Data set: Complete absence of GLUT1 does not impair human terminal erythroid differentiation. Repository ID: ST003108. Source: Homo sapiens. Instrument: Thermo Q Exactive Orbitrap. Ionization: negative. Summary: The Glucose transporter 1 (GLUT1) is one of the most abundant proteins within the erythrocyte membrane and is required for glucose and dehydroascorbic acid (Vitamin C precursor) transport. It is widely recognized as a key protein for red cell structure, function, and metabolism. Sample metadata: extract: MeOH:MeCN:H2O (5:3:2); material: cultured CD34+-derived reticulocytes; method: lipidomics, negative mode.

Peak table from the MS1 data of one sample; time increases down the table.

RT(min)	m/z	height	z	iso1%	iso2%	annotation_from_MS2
0.31	560.9142	2.7e5	-	-	-
0.31	708.9680	2.7e5	-	-	-
0.31	494.9025	2.6e5	-	-	-
0.31	420.9717	2.4e5	-	-	-
0.31	528.9676	2.3e5	-	-	-
0.31	412.9007	1.9e5	-	-	-
0.31	502.9744	1.8e5	-	-	-
0.31	337.0657	1.8e5	-	-	-
0.31	314.9240	1.6e5	-	-	-
0.33	156.9898	2.9e6	-	-	-
0.33	345.0156	3.7e5	-	-	-
0.33	324.8899	3.5e5	-	-	-
0.33	302.9081	3.3e5	-	-	-
0.33	492.9070	2.6e5	-	-	-
0.35	360.9889	1.9e5	-	-	-
0.40	161.0445	9.6e5	-	-	-
0.41	235.0755	3.3e5	-	-	-
0.41	267.0656	1.7e5	-	-	-
0.42	242.1759	2.9e5	-	-	-
0.44	144.0443	4.5e5	-	-	-
0.45	253.0862	2.8e5	1	11	-
0.45	583.3602	2.0e5	1	37	-
0.45	251.0705	2.6e5	-	-	-
0.47	165.0399	3.0e5	-	-	-
0.48	221.1178	2.2e6	1	13	-
0.58	162.0550	2.3e5	-	-	-
0.64	309.1708	5.1e5	1	18	-
0.71	309.2048	2.0e5	1	15	-
0.71	143.1065	2.9e7	1	9	-
0.71	225.1103	2.8e6	1	11	1
0.71	241.0844	3.9e5	1	12	8
0.82	309.1708	6.6e5	1	18	-	C17H25O5-
0.83	180.8586	2.0e5	-	-	-
0.88	192.0659	3.0e5	1	10	-
0.98	217.0864	7.8e5	1	14	-
1.01	293.1757	1.5e7	1	19	2
1.01	236.1049	5.0e6	1	14	1
1.01	221.1541	3.3e6	1	15	1
1.01	220.1462	6.6e5	-	-	-
1.01	375.1787	6.2e5	1	21	2
1.10	195.1383	1.7e5	1	14	-
1.14	318.9798	3.5e5	-	-	-
1.16	407.2801	7.7e5	1	25	4
1.18	673.1866	1.6e6	1	39	9
1.18	1227.3380	1.7e5	1	95	37
1.19	153.8675	2.0e5	-	-	-
1.20	157.1223	2.4e6	1	10	-
1.20	134.8934	7.7e5	-	-	-
1.20	136.8904	2.7e5	-	-	-
1.20	237.0910	4.5e6	1	8	4
1.20	215.0322	2.7e5	-	-	-
1.20	306.0765	2.7e5	1	11	6
1.20	319.0944	2.4e5	1	11	5
1.23	263.1652	1.8e5	1	17	-
1.31	249.1493	3.4e5	1	15	-
1.32	223.1335	3.0e6	1	14	-	C13H19O3-
1.32	195.1383	2.8e5	1	12	-
1.38	259.1371	2.2e5	1	15	6
1.42	223.0279	6.8e6	-	-	-
1.42	239.0593	2.9e6	1	2	10
1.42	224.0270	8.4e5	1	9	6
1.42	225.0248	6.3e5	-	-	-
1.42	248.0797	4.1e5	2	27	-
1.42	240.0582	3.6e5	1	11	6
1.42	497.1674	2.9e5	1	25	7
1.43	368.9765	6.4e5	1	8	-
1.43	412.9664	2.3e5	1	9	-
1.44	317.1789	6.4e5	1	15	-
1.49	247.1699	4.5e6	1	18	-
1.49	265.1808	2.9e6	1	19	-
1.51	277.1804	8.6e8	1	18	2
1.51	577.3507	5.0e6	-	-	-
1.51	359.1837	4.7e6	1	22	2
1.51	213.5729	3.3e6	-	-	-
1.51	205.1589	2.9e6	1	11	-
1.51	277.6599	2.5e6	-	-	-
1.51	276.6980	2.5e6	1	18	-
1.51	231.1747	2.4e6	1	12	-
1.51	299.1623	1.9e6	1	21	-
1.51	233.1905	1.5e6	1	18	-
1.51	315.1364	1.5e6	1	18	-
1.51	362.1583	1.4e6	-	-	-
1.51	275.1653	1.4e6	1	21	-
1.51	453.1425	1.2e6	-	-	-
1.51	454.1402	9.8e5	1	28	-
1.51	419.1924	6.0e5	1	38	-
1.51	211.5569	5.8e5	-	-	-
1.51	435.1694	5.6e5	1	17	-
1.51	377.1054	5.2e5	-	-	-
1.51	375.1581	4.1e5	-	-	-
1.51	378.1324	3.3e5	-	-	-
1.51	232.1833	3.3e5	-	-	-
1.51	291.1597	2.7e5	-	-	-
1.51	397.1394	2.1e5	-	-	-
1.51	221.1175	2.1e5	-	-	-
1.51	383.1951	2.0e5	-	-	-
1.51	175.1117	1.9e5	-	-	-
1.51	381.1654	1.9e5	-	-	-
1.53	293.1761	5.0e5	-	-	-
1.53	311.2229	2.9e5	-	-	-
